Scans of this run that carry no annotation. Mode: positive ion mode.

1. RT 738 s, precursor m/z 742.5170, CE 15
mz,intensity
121.1019,20
135.1174,11
149.0969,37
167.1109,12
205.1576,14
251.0473,234
252.0536,12
307.1094,332
308.1144,49
309.1168,22
309.2273,12
363.1732,999
363.1992,11
363.4037,22
364.1764,239
365.0564,11
365.1802,41
419.2357,419
420.2361,163
448.7718,11
475.2974,391
476.2986,62
477.3010,11
511.2608,19
520.2754,19
554.6064,14
572.8706,13
602.5156,18
639.4443,11
679.4528,52
680.4653,10
697.4583,55
697.4704,26
698.4565,66
699.4609,14
723.5667,12

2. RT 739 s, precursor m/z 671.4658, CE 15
mz,intensity
107.0879,36
109.1024,101
112.8969,36
137.0994,46
243.1613,36
293.2329,40
312.3022,51
313.2712,85
316.7602,35
319.0530,56
335.2178,35
339.2952,61
341.3063,32
384.3335,51
400.3582,32
424.1125,58
446.0105,43
461.8203,80
467.8823,49
472.7072,35
487.3114,47
505.2838,56
523.4735,57
553.8265,36
556.4321,67
574.4915,49
594.8763,39
596.3244,40
611.4648,33
628.9792,42
637.8919,39
642.5240,64
646.3192,33
658.6959,35
663.8613,50
671.4683,999

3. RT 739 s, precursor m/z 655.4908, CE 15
mz,intensity
66.9798,27
121.0997,14
124.9720,18
131.0840,15
138.9935,16
311.7886,13
315.0841,15
315.1960,15
319.2259,32
373.2310,41
376.2924,13
384.7548,15
388.1177,14
398.3584,25
405.7498,23
408.9931,17
411.3068,14
443.1806,19
468.4149,13
491.0169,18
493.3788,16
495.4502,29
527.7979,17
531.8979,17
558.4135,13
588.4569,18
604.7167,17
617.0327,44
621.5142,15
628.4420,14
631.0583,15
634.4738,15
639.4399,13
645.2304,18
646.8055,18
655.4897,999

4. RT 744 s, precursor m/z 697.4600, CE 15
mz,intensity
81.0701,247
147.0675,367
187.0958,531
212.1809,211
223.2047,266
231.1730,266
242.9266,247
251.0475,999
251.0802,302
274.9057,220
283.2702,229
307.1092,352
307.1151,684
309.1099,275
311.2943,596
341.0152,550
351.2535,229
355.0667,385
363.1660,586
393.2349,394
419.2294,257
420.2413,247
425.2878,385
426.3178,238
445.2903,229
449.7983,339
457.3481,275
467.3719,220
485.2723,321
492.7131,422
539.3167,211
552.5078,739
568.3421,339
631.1018,229
649.3418,220
659.2868,220

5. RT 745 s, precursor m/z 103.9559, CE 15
mz,intensity
50.9245,289
51.9122,385
53.9231,366
53.9598,289
53.9848,520
54.0388,713
61.9314,424
62.9610,366
64.9646,462
65.0419,481
67.9038,441
69.0570,289
69.9984,520
70.0434,539
73.0859,270
74.9206,713
75.8896,532
77.8875,270
78.9645,324
79.9170,404
80.1107,999
82.9483,343
84.0066,693
85.8961,847
86.1028,347
89.9123,165
89.9157,374
91.8706,383
92.9483,308
94.0792,424
97.9509,573
98.9766,501

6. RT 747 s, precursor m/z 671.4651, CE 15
mz,intensity
113.0583,77
123.1163,131
145.1048,77
173.1349,125
185.1346,119
215.1765,88
238.0253,74
254.1922,80
263.1981,88
292.6996,88
294.2951,62
304.2130,82
322.8520,74
332.1956,102
340.8781,82
351.9313,94
360.8539,97
380.2938,91
392.2256,85
398.3044,102
421.7610,111
427.3184,128
437.4105,68
442.9527,142
448.7913,71
456.3618,71
483.4364,77
507.4841,88
511.3552,74
612.6069,97
617.4768,65
633.5385,150
651.5854,71
653.9362,122
671.4577,404
671.4688,999

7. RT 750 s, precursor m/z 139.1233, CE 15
mz,intensity
70.0666,93
97.0769,175
107.0700,245
111.0916,174
124.1138,117
126.9314,88
139.1239,999

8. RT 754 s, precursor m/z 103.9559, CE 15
mz,intensity
51.9666,387
56.0556,479
57.9118,999
57.9430,479
58.0238,410
59.0287,319
60.0616,365
61.0651,424
67.9805,660
70.0072,524
74.0635,428
75.9640,683
76.0896,365
84.0700,342
89.0408,547
93.0997,479
94.9290,319
98.0244,479
99.8636,911
102.1352,365

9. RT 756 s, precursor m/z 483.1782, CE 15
mz,intensity
73.0293,88
112.8942,30
128.0699,25
149.1340,39
164.1090,29
182.8539,30
199.1715,46
214.2370,61
220.1675,80
249.1651,50
252.1478,29
258.0670,50
259.1074,36
271.1560,38
291.1334,46
308.6759,29
312.3281,41
329.0518,36
336.0453,59
350.9767,27
354.2829,55
371.0548,29
372.1440,25
390.3399,27
408.9560,34
411.3127,59
439.2668,36
441.2962,86
442.2908,25
444.5325,30
445.2211,61
452.8970,91
454.6744,27
465.4127,41
468.1176,34
483.1775,999

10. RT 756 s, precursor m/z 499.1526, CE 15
mz,intensity
77.0919,75
90.9780,105
92.9822,63
95.0909,67
116.0829,64
117.0948,150
123.1164,121
135.0291,58
146.0990,189
147.0675,77
149.0435,125
150.0497,51
191.1796,54
198.9750,70
206.0198,51
215.1549,77
221.0889,83
237.0420,118
241.0025,96
307.2086,93
310.3004,64
326.9629,58
430.9666,86
431.2602,51
452.8030,141
457.0743,77
481.0961,112
499.1527,999

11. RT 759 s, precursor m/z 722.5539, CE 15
mz,intensity
93.0699,461
137.0634,472
148.9608,359
153.1266,320
179.9990,410
190.9121,679
217.0247,384
232.8916,320
240.9078,999
313.2682,577
327.8565,922
351.3231,333
355.1968,333
356.1943,577
369.2553,563
381.8706,333
387.2940,756
394.1774,500
425.2922,333
431.1327,359
452.3003,563
456.3435,675
479.9139,333
513.2005,589
548.3059,359
563.0348,461
577.5086,495
623.3639,371
623.7072,359
629.2231,487
653.4047,909
656.5880,397
678.4454,448
679.5275,397
688.5290,333
714.0295,333

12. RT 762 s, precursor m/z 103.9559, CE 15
mz,intensity
50.0379,608
52.0615,413
53.9149,478
53.9421,630
53.9614,755
57.0806,717
58.0180,717
58.0330,456
60.0870,630
61.9328,413
63.0745,477
66.0932,413
66.0997,999
67.8799,413
68.9057,478
69.0268,647
71.9608,514
72.9384,543
73.0672,478
77.0037,513
78.0293,425
79.9777,453
80.0140,456
83.0176,434
87.1116,391
87.9447,478
89.9991,739
90.9335,565
92.0023,413
92.8782,369
93.0581,513
93.9330,478
94.0644,401
98.9168,478
99.9333,500
102.1336,695

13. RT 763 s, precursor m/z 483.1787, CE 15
mz,intensity
109.0760,23
121.1026,75
135.0827,52
194.9529,40
200.1755,36
201.0761,24
205.0616,63
239.2374,26
257.0041,33
282.2173,22
293.2057,19
296.8441,21
307.9721,21
317.9583,19
320.1737,34
332.2062,27
339.7031,18
339.9667,24
342.1808,66
345.1203,28
347.9825,20
354.0137,57
356.7564,53
365.4311,26
371.0510,50
372.0550,24
373.0568,44
394.3683,24
398.1992,26
402.7131,18
404.2135,18
418.0285,19
441.3009,34
442.3001,25
465.4388,18
483.1783,999

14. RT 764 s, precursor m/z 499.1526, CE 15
mz,intensity
73.0477,24
81.8864,39
82.0255,62
114.8917,25
119.0071,29
121.0145,22
142.9489,23
147.0665,85
147.9302,56
153.0023,51
156.0428,42
172.9592,32
177.0765,46
207.0678,23
252.1855,23
265.0180,23
266.9271,31
281.0530,507
285.2194,32
295.0767,32
326.9699,109
362.9037,29
369.0215,37
406.6922,45
415.0373,111
415.9264,74
421.0110,23
422.7498,48
437.3386,45
455.7228,36
481.4518,43
499.1487,999
499.1595,322

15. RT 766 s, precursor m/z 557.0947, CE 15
mz,intensity
106.9495,74
121.1041,70
137.1359,55
158.1023,43
163.1461,62
194.0428,73
218.9608,78
219.9119,54
247.1588,47
255.7813,46
282.8363,38
286.9505,68
289.2010,43
303.0440,81
303.9273,78
304.8957,44
310.8549,38
314.0611,36
325.3350,44
327.1902,41
389.7840,41
398.9197,49
406.3730,54
449.8571,38
467.1768,59
495.6738,57
501.2508,78
501.3130,63
510.1381,41
519.1003,63
528.3586,38
529.2998,60
540.4127,40
547.4465,44
549.1766,54
557.0951,999

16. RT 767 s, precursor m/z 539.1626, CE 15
mz,intensity
136.0538,59
147.0663,201
148.0695,80
149.0466,141
149.0636,126
151.0402,89
209.0284,49
212.0439,66
221.0875,72
223.0794,147
265.0217,123
266.0218,64
267.0179,74
281.0510,544
282.0495,479
283.0493,999
284.0460,157
284.0555,143
298.2698,63
302.0599,51
326.9689,74
326.9831,74
327.9655,70
328.9600,260
328.9676,207
329.9619,90
349.0770,68
365.1261,46
394.1969,50
417.0266,47
417.0398,47
418.0400,173
433.3709,45
505.0908,57
505.1119,99
520.4604,46

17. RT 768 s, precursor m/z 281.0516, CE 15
mz,intensity
87.0240,193
93.0390,231
115.0527,155
118.0338,286
129.0648,193
134.0981,999
138.0605,232
155.0800,255
167.0860,224
171.2075,160
174.0588,294
174.0996,247
179.0213,216
183.0369,340
183.1449,170
192.0012,207
197.0918,224
197.1318,270
198.8936,278
201.0470,216
202.0508,859
212.1107,301
214.0951,294
221.1297,185
222.9374,162
223.1377,201
224.1064,240
228.1360,216
249.9904,224
250.1425,178
251.0023,224
251.9677,185
252.1393,294
265.0202,348
266.1386,185
267.1950,185

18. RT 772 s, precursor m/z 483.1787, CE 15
mz,intensity
76.9864,28
87.0444,48
89.0593,65
105.0687,56
112.8980,28
121.0854,74
125.0982,52
148.9621,26
165.0694,45
184.0866,43
211.1810,32
214.8440,46
224.8739,54
227.1998,43
227.2703,33
229.1032,39
250.9314,35
268.2946,45
270.8506,37
275.1711,41
320.7766,97
329.0390,52
341.0688,30
371.0642,35
371.1165,28
400.6501,58
437.2519,45
441.2962,28
442.2033,30
443.0389,37
447.7871,28
465.3712,65
466.2505,35
483.1770,999

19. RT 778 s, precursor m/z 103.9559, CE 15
mz,intensity
50.0100,753
52.9841,328
54.9938,599
58.0017,698
59.9045,704
60.0278,273
60.8975,557
64.9419,344
71.0619,344
73.0639,459
74.8934,325
75.0376,410
76.0972,262
78.0061,524
81.0957,276
86.0565,999
90.0353,524
90.8825,328
91.0273,229
93.0211,590
97.8950,835
99.9116,410
100.0216,459

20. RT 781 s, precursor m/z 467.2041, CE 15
mz,intensity
91.0592,98
95.0845,78
121.0120,145
135.0050,145
149.0463,176
150.0482,86
163.1134,125
170.0392,75
177.0751,275
198.9637,149
199.9709,75
220.0854,82
226.2187,102
227.2054,94
229.1042,78
236.1208,78
241.1306,90
242.9530,86
253.1299,86
260.2363,102
282.9934,78
311.0913,308
313.0867,75
314.9605,78
326.0052,220
327.1260,106
355.0755,415
355.0848,268
355.1035,137
356.0790,169
382.4434,118
386.9766,77
423.1540,90
429.1952,94
451.3244,94
467.1997,999

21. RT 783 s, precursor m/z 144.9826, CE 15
mz,intensity
52.0394,87
54.9030,119
58.8969,59
64.9268,72
72.0534,66
75.9355,75
76.0729,66
76.0974,78
80.0852,115
81.9182,178
87.9602,100
90.1029,81
100.8686,159
102.0225,62
102.0985,147
103.0245,78
103.9556,999
104.0286,91
104.9545,84
105.0691,72
105.9544,200
108.9710,74
109.9482,119
116.9998,81
119.9097,97
121.9647,84
122.0209,119
123.1032,128
126.8623,172
126.9168,185
128.9220,109
129.0425,62
131.0613,62
132.0565,103
136.8996,91
143.0743,112

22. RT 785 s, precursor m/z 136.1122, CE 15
mz,intensity
79.0539,388
93.0292,431
95.0600,250
111.0934,486
119.0378,235
120.0558,275
124.1027,333
136.1128,999

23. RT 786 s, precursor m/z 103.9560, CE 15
mz,intensity
50.0394,749
50.9342,493
53.9234,340
54.0280,318
54.8948,522
55.9342,454
57.0466,671
62.0680,431
66.9780,340
69.0467,340
74.0612,545
75.1036,500
76.0878,318
76.9308,885
76.9772,477
79.9825,363
83.0120,560
84.8842,704
84.8973,840
86.0136,340
88.0997,840
91.0696,545
92.8815,363
93.0095,545
93.0623,999
94.8896,318
94.9023,318
95.0503,818
100.0285,318

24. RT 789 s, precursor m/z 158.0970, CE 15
mz,intensity
92.0451,120
105.0351,180
128.0614,103
130.0671,125
131.0713,158
132.0711,256
133.0757,163
140.0484,114
142.0670,267
143.0607,114
143.0740,201
144.0562,180
144.0845,136
145.0739,120
146.0990,82
158.0965,999

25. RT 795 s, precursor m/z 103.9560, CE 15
mz,intensity
51.0564,144
51.9930,360
57.8894,297
58.0114,176
59.0195,270
61.0170,423
61.9843,171
63.8912,216
63.9492,144
65.9036,198
65.9887,153
66.0029,189
66.0640,432
66.0917,351
66.9491,171
67.0511,223
71.9496,396
73.0838,153
74.0382,144
74.0929,171
74.9928,478
75.8962,171
77.0582,135
81.1154,225
81.9758,234
89.0793,144
90.8782,351
91.0130,171
93.9987,297
94.0074,135
95.0782,198
96.1291,999
96.9412,216
97.0440,279
98.9462,252
99.9095,324

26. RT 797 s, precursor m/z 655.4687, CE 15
mz,intensity
95.0866,157
127.1133,141
138.9873,124
164.9570,163
203.1436,141
219.2225,152
242.9318,118
247.2417,163
270.9774,118
284.9673,118
285.2269,186
298.9943,157
300.7997,135
314.2863,141
341.3022,146
343.3245,276
371.1104,191
373.2423,219
383.2762,174
384.2723,202
386.7137,135
387.1413,247
399.2712,129
497.1882,174
507.4283,146
508.7062,163
513.8757,118
526.5063,309
527.1082,191
530.4949,180
591.5449,118
593.5039,174
615.0515,118
616.3148,174
641.7356,118
655.4719,999

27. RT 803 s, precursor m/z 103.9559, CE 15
mz,intensity
50.0601,250
52.0100,276
53.0454,539
54.8918,315
56.0115,434
56.9602,421
57.0218,407
59.0097,302
60.9589,565
62.0321,315
62.9408,309
63.9237,263
63.9750,500
64.0870,289
64.9573,473
65.0951,657
66.9777,327
66.9811,280
73.0756,336
73.0918,486
76.0743,302
76.9811,263
80.0011,394
81.9621,276
82.0757,618
83.9821,381
84.0206,736
86.0095,670
86.0638,342
86.8777,500
87.8959,526
87.9875,999
88.8869,447
92.1052,973
96.0117,377
102.0993,326

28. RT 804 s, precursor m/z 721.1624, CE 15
mz,intensity
109.0658,55
122.9248,35
145.9591,37
171.9576,62
179.9468,58
215.8414,37
226.9493,49
248.9823,42
252.0620,53
284.8214,47
295.3586,38
384.7604,36
428.4062,50
428.8919,36
432.8629,60
444.2025,56
446.2158,39
491.2447,38
503.5948,41
508.0949,37
585.1716,36
585.2045,49
636.3443,36
636.7931,45
641.3298,46
652.3254,42
653.1538,38
659.1237,39
660.3174,36
662.6331,51
666.9516,122
679.4555,53
692.4459,63
707.9456,58
719.4997,42
721.1641,999

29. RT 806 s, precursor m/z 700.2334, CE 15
mz,intensity
90.9773,541
139.9172,35
158.9632,346
158.9678,202
174.9407,31
184.0755,44
207.0277,30
207.0345,94
223.0659,35
226.9517,999
227.0875,37
242.9260,37
267.0002,155
281.0455,52
281.0522,45
281.0598,54
282.0491,38
294.9354,48
341.0161,78
342.0148,56
343.0219,34
355.0718,318
356.0703,160
357.0663,60
362.9267,311
371.1027,78
372.0984,71
425.0255,34
429.0879,48
430.0972,63
430.8883,31
430.9122,162
519.3719,36
550.1559,31
633.2037,39
664.6484,34

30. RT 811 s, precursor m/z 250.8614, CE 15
mz,intensity
71.9413,215
105.9019,630
118.9175,277
122.9903,338
126.8768,507
132.9041,246
134.8945,461
136.9320,230
137.8856,476
141.9144,369
144.9167,215
149.9096,230
151.8645,230
152.8644,305
154.8950,353
156.9977,738
158.9229,626
160.9285,323
162.9010,156
162.9070,277
163.9201,353
164.9088,353
165.8650,384
167.8610,845
168.8592,999
169.8575,230
170.9166,338
172.8607,569
172.8686,307
181.9140,323
186.8670,599
189.8420,215
190.8762,461
192.8928,323
225.9954,707
239.8271,230

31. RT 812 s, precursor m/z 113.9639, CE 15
mz,intensity
50.9183,73
51.0423,127
51.0487,251
52.9057,226
52.9802,447
53.0645,284
61.0154,373
62.0255,999
62.9251,91
62.9305,233
67.0871,183
69.9395,312
69.9932,107
71.0623,327
73.0532,228
73.8988,152
74.0503,83
76.0924,439
76.9615,124
77.0823,71
79.9171,193
81.1101,195
82.0424,170
82.8851,134
85.9545,145
91.0967,91
91.9777,114
93.1086,155
94.0326,104
94.1323,91
95.8884,104
97.0402,162
98.8923,183
102.0106,81
103.1004,101
107.9366,188

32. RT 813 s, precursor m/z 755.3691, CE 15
mz,intensity
86.0620,419
86.0976,500
102.0539,528
110.0716,999
129.1019,488
134.0455,890
155.0453,356
231.0974,454
242.1168,471
296.1561,373
388.7561,385
399.6975,390
425.7352,431
452.2847,459
518.7618,396
585.6368,465
587.7886,339
589.6236,333
596.3132,339
612.6666,385
631.6404,522
654.3182,442
686.3380,368
686.9917,390
691.3267,344
704.6870,643
712.3547,528
712.8600,522
719.3580,356
721.6343,402
722.8939,396
723.3043,373
727.9970,373
746.1232,442
746.3673,539
746.6145,413

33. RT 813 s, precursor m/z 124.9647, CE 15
mz,intensity
67.0052,999
67.8174,696
93.6440,571
107.0611,535
122.6545,606

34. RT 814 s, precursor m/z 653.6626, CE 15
mz,intensity
84.0807,340
130.0712,125
162.9209,125
183.0047,242
198.2489,152
203.8939,238
205.1011,219
206.9037,144
251.1320,281
293.1429,230
305.1660,144
338.9745,148
343.7744,359
352.9987,164
360.7442,164
365.1897,211
365.7814,183
397.1991,222
434.1768,164
447.3977,187
447.7140,160
459.2568,183
491.6587,152
515.8004,144
533.4390,176
558.1912,133
560.3036,300
566.7144,168
579.6526,999
597.2215,550
602.5970,152
611.4241,230
629.3832,222
649.8296,129
649.9074,191
651.1625,293

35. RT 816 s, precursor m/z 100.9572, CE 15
mz,intensity
54.0417,310
64.8346,999
81.8334,110

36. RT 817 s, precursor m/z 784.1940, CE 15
mz,intensity
232.0379,233
267.2450,212
290.7790,190
378.4222,244
441.7207,233
454.1656,201
502.6900,244
531.9659,179
536.2252,331
543.8035,266
544.4544,353
576.8350,326
597.2422,201
617.9640,255
634.1196,299
637.9062,608
650.5883,217
654.5669,195
666.2900,233
675.3712,228
675.9146,179
698.8659,206
699.8809,293
700.4547,250
718.8618,299
726.6454,288
728.5511,201
730.6859,217
742.7191,456
747.3878,223
777.6642,201
780.7775,331
780.9974,299
781.3640,679
781.3945,434
784.1909,999

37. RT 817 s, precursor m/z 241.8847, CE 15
mz,intensity
97.9532,642
100.9198,275
112.9548,477
113.9627,349
114.9557,951
114.9599,999
117.0600,386
132.9697,477
145.9130,642
150.1270,587
153.9011,346
156.8709,440
157.8544,275
158.8643,404
158.8973,496
160.8843,386
161.9161,275
164.9315,349
171.0908,386
184.0887,404
184.8672,349
185.1095,899
185.9112,349
190.8673,386
211.7868,569
221.8360,496
228.8384,349

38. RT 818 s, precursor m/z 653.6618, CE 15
mz,intensity
94.0458,261
172.1094,261
214.8344,271
226.1262,912
242.0569,326
245.9876,315
271.1248,369
275.1113,369
332.9674,271
333.8159,521
362.2423,337
389.9997,478
397.2059,326
399.7713,304
410.7133,261
459.7547,500
464.2517,521
470.4431,489
472.1270,337
490.2690,261
491.5780,630
493.2032,274
493.8165,293
519.2096,304
530.1279,315
531.1120,304
534.1055,445
547.2675,326
556.2411,391
560.7942,369
583.3323,282
589.8572,271
619.2889,434
636.3176,999
638.2601,543
648.2867,304

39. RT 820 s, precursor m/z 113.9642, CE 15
mz,intensity
50.0062,240
54.0526,171
58.9881,637
59.8882,383
67.9158,212
67.9427,253
67.9650,178
69.0914,233
70.0316,253
70.8803,103
70.9428,150
74.9463,219
82.9961,253
83.9169,390
84.0407,363
84.1179,137
87.9827,999
90.9128,96
98.8680,144

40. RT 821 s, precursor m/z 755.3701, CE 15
mz,intensity
89.9091,887
110.0712,400
140.0829,375
183.1271,412
185.0554,937
221.0761,599
227.1581,487
298.1523,487
306.1379,812
352.0275,425
374.2066,387
473.1524,487
489.1451,487
519.9969,500
531.2408,412
566.2726,999
570.7370,612
572.2567,687
576.3261,375
591.9402,462
603.8998,487
609.6846,412
613.6028,387
633.1420,575
634.8199,437
639.2985,562
651.3088,375
653.3153,662
661.5824,375
665.3280,787
666.6029,412
668.8393,412
704.6875,749
705.8600,450
709.9846,949
752.8581,524

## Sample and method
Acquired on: Waters SYNAPT G2-S
